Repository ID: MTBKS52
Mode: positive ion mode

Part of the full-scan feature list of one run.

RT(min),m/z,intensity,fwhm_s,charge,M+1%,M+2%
17.73,508.492,1.7e1,3,-,-,-
17.73,629.568,1.3e1,4,-,-,-
17.74,592.590,3.6e1,9,-,-,-
17.74,604.589,3.5e1,8,-,-,-
17.74,648.639,3.1e1,8,-,-,-
17.74,534.509,2.0e1,4,-,-,-
17.74,700.691,1.8e1,3,-,-,-
17.74,530.460,1.1e1,6,-,-,-
17.75,646.635,2.7e1,5,-,-,-
17.75,548.516,2.4e1,4,-,-,-
17.75,157.086,1.0e1,5,-,-,-
17.76,580.588,3.8e1,6,-,-,-
17.76,606.605,3.6e1,6,-,-,-
17.76,568.577,3.1e1,5,-,-,-
17.76,540.553,2.8e1,7,-,-,-
17.76,582.583,2.8e1,4,-,-,-
17.76,590.576,2.5e1,4,-,-,-
17.76,670.631,1.9e1,3,-,-,-
17.76,339.348,1.6e1,4,-,-,-
17.76,652.674,1.1e1,4,-,-,-
17.77,594.605,3.6e1,4,-,-,-
17.77,566.570,3.4e1,3,-,-,-
17.77,578.569,3.3e1,3,-,-,-
17.77,532.485,1.6e1,11,-,-,-
17.77,631.589,1.3e1,3,-,-,-
17.77,588.556,2.6e1,4,1,54,-
17.78,610.608,2.9e1,5,-,-,-
17.79,538.537,2.7e1,6,-,-,-
17.81,650.670,2.6e1,3,-,-,-
17.82,137.969,4.1e1,5,-,-,-
17.82,539.209,3.3e1,3,-,-,-
17.82,178.996,3.2e1,4,-,-,-
17.82,103.508,2.9e1,3,-,-,-
17.83,467.283,4.2e1,3,-,-,-
17.83,449.275,2.4e1,3,-,-,-
17.83,372.805,2.4e1,4,-,-,-
17.83,155.979,2.2e1,4,-,-,-
17.83,109.023,1.7e1,12,-,-,-
17.83,240.894,1.9e1,5,-,-,-
17.84,187.956,2.2e1,5,-,-,-
17.84,139.470,1.4e1,4,-,-,-
17.84,392.804,1.3e1,4,-,-,-
17.85,159.969,4.9e1,3,-,-,-
17.85,195.996,2.7e1,3,-,-,-
17.86,271.896,3.5e1,7,-,-,-
17.86,126.969,2.7e1,3,-,-,-
17.86,151.982,1.8e1,4,-,-,-
17.86,139.928,9.6e0,3,-,-,-
17.87,520.725,2.4e1,3,-,-,-
17.88,274.867,5.5e1,4,-,-,-
17.88,133.936,2.2e1,6,-,-,-
17.88,276.878,1.9e1,4,-,-,-
17.88,254.916,5.7e1,4,-,-,-
17.88,253.914,3.7e1,4,-,-,-
17.88,124.961,2.2e1,3,-,-,-
17.89,294.872,3.0e1,2,-,-,-
17.89,129.956,2.2e1,5,-,-,-
17.90,199.988,4.8e1,4,-,-,-
17.90,346.796,1.1e1,4,-,-,-
17.90,387.831,7.1e0,3,-,-,-
17.91,130.014,1.1e1,5,-,-,-
17.92,375.804,1.5e1,4,-,-,-
17.92,122.968,8.7e0,6,-,-,-
17.92,123.965,8.3e0,3,-,-,-
17.93,117.942,2.5e1,8,-,-,-
17.93,146.974,2.2e1,5,-,-,-
17.93,185.993,1.3e1,4,-,-,-
17.94,112.960,5.2e1,10,-,-,-
17.94,110.521,3.5e1,18,-,-,-
17.94,117.936,2.5e1,9,-,-,-
17.94,163.997,2.1e1,8,-,-,-
17.94,153.986,2.1e1,3,-,-,-
17.94,102.016,1.1e1,6,-,-,-
17.94,304.897,5.2e1,5,-,-,-
17.94,201.007,3.5e1,7,-,-,-
17.94,260.876,3.0e1,4,-,-,-
17.94,146.980,2.4e1,7,-,-,-
17.94,127.460,2.0e1,4,-,-,-
17.94,230.890,1.5e1,6,-,-,-
17.94,178.995,9.1e0,7,-,-,-
17.95,299.912,4.2e1,5,-,-,-
17.95,165.992,1.9e1,4,-,-,-
17.95,136.461,1.2e1,6,-,-,-
17.96,140.965,2.6e1,6,-,-,-
17.96,144.990,2.5e1,6,-,-,-
17.96,513.835,1.2e1,6,-,-,-
17.97,176.975,1.9e1,9,-,-,-
17.98,129.961,2.6e1,3,-,-,-
17.98,199.995,2.3e1,6,-,-,-
17.98,288.900,1.9e1,4,-,-,-
17.98,254.912,1.1e1,4,-,-,-
17.98,113.015,7.2e0,4,-,-,-
17.98,595.678,7.1e0,4,-,-,-
17.99,112.019,3.0e1,6,-,-,-
17.99,185.986,1.6e1,8,-,-,-
17.99,148.474,1.2e1,6,-,-,-
17.99,108.963,8.1e0,3,-,-,-
17.99,276.908,3.4e1,3,-,-,-
17.99,139.000,2.4e1,4,-,-,-
18.00,525.723,2.5e1,4,-,-,-
